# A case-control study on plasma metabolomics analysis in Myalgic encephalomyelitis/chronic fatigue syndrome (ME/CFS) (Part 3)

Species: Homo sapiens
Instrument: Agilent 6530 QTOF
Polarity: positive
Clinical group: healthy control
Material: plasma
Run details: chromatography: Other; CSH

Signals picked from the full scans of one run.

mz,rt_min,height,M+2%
549.419,3.32,3.0e3,-
153.136,3.32,2.6e3,-
577.957,3.33,2.4e3,-
764.578,3.33,2.3e3,-
228.207,3.34,6.3e3,-
436.335,3.34,5.0e3,-
136.065,3.34,3.6e3,-
592.953,3.34,3.1e3,-
242.224,3.34,2.8e3,-
566.944,3.34,6.2e3,-
791.556,3.34,2.8e3,-
747.533,3.36,4.8e3,-
545.930,3.36,3.6e3,-
331.279,3.36,3.3e3,-
430.371,3.36,3.0e3,-
505.385,3.36,2.8e3,-
383.328,3.36,2.7e3,-
559.949,3.37,6.6e3,-
219.205,3.37,2.6e3,-
725.519,3.38,8.2e3,-
520.374,3.38,3.1e3,-
242.124,3.38,3.1e3,-
703.506,3.39,8.5e3,-
592.947,3.39,3.0e3,-
440.220,3.39,2.7e3,-
681.494,3.40,9.8e3,-
283.261,3.40,3.3e3,-
153.135,3.40,3.0e3,-
136.061,3.40,2.9e3,-
659.482,3.41,1.1e4,-
151.095,3.41,3.3e3,-
565.408,3.42,3.4e3,-
1256.897,3.42,3.3e3,-
566.412,3.43,1.0e4,-
429.238,3.43,6.0e3,-
490.378,3.43,2.5e3,-
261.148,3.44,1.1e4,-
167.033,3.44,7.3e3,-
560.950,3.44,3.5e3,-
1212.874,3.44,2.7e3,-
